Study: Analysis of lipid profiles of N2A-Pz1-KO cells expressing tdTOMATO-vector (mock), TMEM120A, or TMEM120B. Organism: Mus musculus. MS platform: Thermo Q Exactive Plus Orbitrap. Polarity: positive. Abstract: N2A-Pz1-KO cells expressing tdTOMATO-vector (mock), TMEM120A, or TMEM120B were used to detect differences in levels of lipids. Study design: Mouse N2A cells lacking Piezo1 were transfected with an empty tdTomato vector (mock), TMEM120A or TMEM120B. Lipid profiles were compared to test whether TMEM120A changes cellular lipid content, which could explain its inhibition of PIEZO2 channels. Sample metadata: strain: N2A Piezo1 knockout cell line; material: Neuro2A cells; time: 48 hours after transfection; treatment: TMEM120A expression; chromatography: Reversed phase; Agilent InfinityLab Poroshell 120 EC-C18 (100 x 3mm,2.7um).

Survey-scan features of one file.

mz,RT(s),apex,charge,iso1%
864.5226,774,1.2e5,-,-
616.5371,774,9.7e4,-,-
705.2407,774,9.1e4,-,-
756.5412,775,3.2e5,-,-
753.5221,775,2.9e5,-,-
508.4716,775,1.8e5,-,-
648.5397,775,8.1e4,-,-
444.4402,775,7.7e4,-,-
662.4743,775,2.2e5,-,-
412.4139,775,1.9e5,-,-
875.5629,775,1.5e5,-,-
638.6071,775,1.4e5,-,-
817.6411,775,8.2e4,-,-
913.5795,776,3.1e5,-,-
514.4822,776,2.3e5,1,49
528.4978,776,1.9e5,-,-
622.4797,776,1.5e5,-,-
752.5799,776,1.4e5,-,-
714.5039,776,1.3e5,-,-
369.3507,776,1.3e5,-,-
616.3851,776,1.3e5,-,-
534.4872,776,1.2e5,-,-
462.1457,776,9.8e4,-,-
308.2788,776,7.5e4,-,-
727.5730,776,7.4e4,-,-
653.5492,776,4.0e5,1,59
790.5940,776,4.0e5,-,-
615.5336,776,1.8e5,-,-
385.3455,776,1.0e5,-,-
819.3375,776,8.8e4,-,-
768.5364,776,7.4e4,-,-
820.5680,777,6.1e5,1,43
427.3774,777,4.3e5,1,32
823.5673,777,3.9e5,-,-
605.3941,777,3.7e5,2,66
668.6177,777,2.4e5,-,-
799.5452,777,2.0e5,-,-
591.5335,777,1.7e5,-,-
1154.7484,777,1.7e5,1,73
918.6851,777,1.4e5,-,-
473.4387,777,8.3e4,-,-
752.5189,777,6.5e5,-,-
444.4039,777,5.2e5,1,30
552.5060,777,5.2e5,1,21
850.5576,777,3.0e5,-,-
734.5675,777,2.5e5,1,55
715.5733,777,2.4e5,-,-
935.5607,777,1.7e5,1,70
526.4822,777,1.5e5,-,-
356.3515,777,1.4e5,-,-
672.4642,777,1.0e5,-,-
876.5655,777,7.9e4,-,-
778.5654,778,2.9e5,-,-
914.5813,778,2.2e5,-,-
737.5870,778,1.2e5,-,-
502.4096,778,8.2e4,-,-
613.5671,778,2.7e5,1,43
709.5361,778,2.1e5,1,49
367.3563,778,9.0e4,-,-
395.3876,778,8.1e4,-,-
1138.7528,778,8.0e4,-,-
612.5714,778,7.4e4,-,-
858.5239,779,4.9e5,-,-
851.5615,779,2.2e5,-,-
918.6048,779,2.1e5,-,-
736.4900,779,1.2e5,1,58
716.5767,779,1.2e5,-,-
572.5703,779,9.0e4,-,-
814.5937,779,8.4e4,-,-
775.5651,779,7.4e4,-,-
538.5186,779,4.6e5,-,-
862.6233,779,4.5e5,1,68
814.5219,779,3.1e5,1,43
834.5259,779,2.6e5,-,-
759.5510,779,2.5e5,1,58
791.5977,779,1.8e5,-,-
531.4071,779,1.4e5,-,-
459.4229,779,1.2e5,-,-
773.5509,779,8.5e4,-,-
719.9413,780,5.5e5,2,65
671.4601,780,2.3e5,-,-
826.5584,780,2.0e5,-,-
670.4667,780,1.9e5,-,-
650.4379,780,1.9e5,-,-
367.3199,780,1.7e5,-,-
778.5944,780,1.7e5,-,-
563.5390,780,1.6e5,1,43
614.4977,780,1.4e5,-,-
741.5419,780,9.5e4,-,-
825.5602,780,9.1e4,-,-
324.2162,780,7.3e4,-,-
805.6044,780,2.5e5,1,48
469.3281,780,1.9e5,-,-
669.6207,780,1.7e5,-,-
697.4773,780,1.5e5,-,-
430.4610,780,8.0e4,-,-
688.4903,781,5.1e5,1,48
780.5730,781,3.0e5,1,56
668.5119,781,2.3e5,-,-
772.5462,781,1.1e5,-,-
724.5105,781,9.7e4,-,-
789.5087,781,9.6e4,-,-
548.4666,781,7.4e5,-,-
869.6288,781,4.1e5,1,35
732.9491,781,3.4e5,2,74
539.5221,781,1.7e5,-,-
440.4091,781,1.6e5,-,-
824.5710,781,1.4e5,-,-
590.5578,781,8.1e4,-,-
856.5891,782,3.5e5,1,51
804.5817,782,1.5e5,-,-
512.4666,782,1.3e5,-,-
611.5597,782,8.7e4,-,-
919.6081,782,8.6e4,-,-
409.4032,782,7.7e4,-,-
675.4948,782,2.6e5,-,-
470.4197,782,1.3e5,-,-
816.5708,783,3.6e5,-,-
810.6184,783,2.9e5,1,48
649.4790,783,2.6e5,1,55
426.3651,783,1.5e5,-,-
790.5212,783,1.3e5,1,53
785.5674,783,1.2e5,-,-
656.4877,783,1.1e5,-,-
868.6253,783,7.3e5,-,-
776.5416,783,7.2e5,1,56
860.5399,783,3.7e5,1,85
549.4700,783,2.5e5,-,-
712.4895,783,2.2e5,-,-
841.5673,783,2.0e5,-,-
788.5061,783,1.9e5,-,-
897.5838,783,1.2e5,-,-
779.5976,783,1.0e5,-,-
650.0042,783,9.7e4,-,-
618.4020,783,9.4e4,-,-
729.5690,783,8.6e4,-,-
426.4297,783,8.0e4,-,-
851.5873,783,7.8e4,-,-
803.5784,784,2.7e5,-,-
740.5191,784,2.4e5,-,-
589.5546,784,1.7e5,-,-
573.6073,784,1.6e5,1,36
428.4091,784,9.0e4,-,-
816.5364,784,8.3e4,-,-
425.3616,784,4.3e5,-,-
895.6084,784,3.4e5,-,-
890.6093,784,2.5e5,1,51
895.5656,784,1.1e5,-,-
770.5292,784,9.9e4,-,-
337.3456,784,9.3e4,-,-
354.2841,784,8.1e4,-,-
579.5340,785,4.2e5,1,47
849.5833,785,4.0e5,-,-
614.5579,785,1.7e5,-,-
713.4929,785,1.3e5,-,-
676.4987,785,1.3e5,-,-
398.3410,785,1.1e5,-,-
632.2756,785,1.2e5,-,-
792.5543,785,7.5e4,-,-
877.5789,786,2.3e5,-,-
716.0455,786,2.2e5,2,95
816.5729,786,2.1e5,-,-
762.5063,786,1.9e5,1,56
802.5347,786,1.3e5,1,74
383.3512,786,1.0e5,-,-
563.9150,786,9.4e4,-,-
894.6052,786,5.3e5,-,-
720.5424,786,4.8e5,1,20
613.5545,786,3.2e5,-,-
381.3720,786,2.6e5,-,-
764.5901,786,2.5e5,-,-
850.5868,786,2.0e5,-,-
694.6337,786,1.6e5,1,51
741.5240,786,1.0e5,-,-
783.5611,786,9.5e4,-,-
702.9809,786,7.4e4,-,-
617.5493,787,3.8e5,1,49
885.6148,787,3.0e5,-,-
794.6447,787,1.7e5,-,-
768.5724,787,1.5e5,-,-
713.9411,787,9.0e4,-,-
368.2635,788,9.5e4,-,-
367.3351,788,8.8e4,-,-
706.7427,788,7.6e4,-,-
782.5583,788,5.1e5,-,-
396.4192,788,1.7e5,-,-
769.0450,788,1.4e5,-,-
899.5991,789,1.6e5,-,-
916.5976,789,1.4e5,-,-
727.5386,789,1.3e5,-,-
355.3351,789,8.2e4,-,-
830.5679,789,3.7e5,1,53
793.6414,789,3.4e5,-,-
737.6022,789,2.2e5,-,-
822.5631,789,1.6e5,-,-
789.5789,789,1.4e5,-,-
804.2317,789,1.2e5,-,-
717.5271,790,3.3e5,2,71
656.5682,790,1.9e5,-,-
768.5740,790,1.9e5,1,65
